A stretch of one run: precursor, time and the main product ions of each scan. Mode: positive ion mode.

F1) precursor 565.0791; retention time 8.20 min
{"ions": [[371.054, 100], [353.048, 3], [329.009, 19], [313.004, 3], [311.005, 4], [295.001, 3], [268.949, 7], [195.037, 33], [116.969, 6]]}

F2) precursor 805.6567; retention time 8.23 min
{"ions": [[803.114, 5], [802.663, 5], [801.674, 34], [787.673, 23], [787.624, 6], [764.600, 8], [750.587, 14], [747.639, 6], [747.594, 15], [746.604, 10], [746.516, 14], [746.471, 8], [643.533, 21], [622.484, 10], [532.391, 5], [311.299, 5], [187.081, 7], [186.078, 36], [185.076, 35], [184.073, 100], [125.000, 8], [59.063, 11]]}

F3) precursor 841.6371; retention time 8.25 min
{"ions": [[841.644, 100], [838.989, 2], [835.623, 1], [811.595, 1], [783.574, 9], [782.587, 3], [782.556, 7], [781.650, 1], [781.596, 2], [781.561, 2], [658.598, 1], [657.576, 1], [196.038, 1], [195.035, 6], [186.081, 1], [185.080, 2], [184.073, 14], [116.967, 1]]}

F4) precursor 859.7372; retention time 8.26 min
{"ions": [[859.728, 21], [801.678, 100], [184.074, 16]]}

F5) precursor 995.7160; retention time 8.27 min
{"ions": [[995.710, 23], [801.680, 100], [184.073, 12]]}

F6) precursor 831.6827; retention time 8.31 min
{"ions": [[831.692, 100], [829.054, 1], [824.669, 1], [823.664, 11], [813.716, 2], [813.670, 2], [790.604, 4], [773.654, 5], [773.600, 3], [773.567, 1], [764.622, 3], [764.566, 1], [755.611, 1], [669.661, 4], [651.655, 2], [640.614, 1], [633.634, 2], [264.267, 1], [186.078, 1], [185.078, 1], [184.073, 11], [59.063, 1]]}

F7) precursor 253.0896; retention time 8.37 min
{"ions": [[253.091, 11], [195.036, 100], [152.989, 2], [134.979, 5], [116.968, 61], [59.063, 40]]}

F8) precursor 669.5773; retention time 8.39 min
{"ions": [[667.417, 17], [651.635, 22], [505.134, 19], [195.033, 32], [59.959, 7], [59.064, 100]]}

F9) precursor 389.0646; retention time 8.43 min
{"ions": [[389.063, 7], [371.053, 19], [195.036, 100], [134.978, 4], [116.969, 24]]}

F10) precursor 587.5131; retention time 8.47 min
{"ions": [[587.506, 100], [535.323, 12], [195.034, 28], [59.069, 4], [59.062, 25]]}

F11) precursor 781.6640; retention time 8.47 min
{"ions": [[781.665, 100], [746.626, 5], [722.493, 18], [722.467, 6], [721.604, 3], [598.544, 2], [598.493, 20], [576.484, 8], [385.268, 4], [306.282, 3], [282.284, 1], [184.074, 6], [146.982, 2], [86.097, 1], [59.063, 8]]}

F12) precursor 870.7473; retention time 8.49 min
{"ions": [[870.742, 100], [865.634, 1], [840.642, 2], [838.673, 1], [837.671, 4], [815.713, 2], [812.712, 1], [812.674, 6], [812.611, 34], [812.565, 1], [811.575, 2], [810.642, 1], [794.693, 6], [794.668, 2], [676.533, 1], [650.647, 1], [632.643, 1], [632.609, 2], [264.269, 1], [184.071, 4], [59.064, 2]]}

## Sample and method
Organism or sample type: Homo sapiens
Material: serum
Treatment: aromatase inhibitor therapy
Method: positive mode
Time: 3 months
Clinical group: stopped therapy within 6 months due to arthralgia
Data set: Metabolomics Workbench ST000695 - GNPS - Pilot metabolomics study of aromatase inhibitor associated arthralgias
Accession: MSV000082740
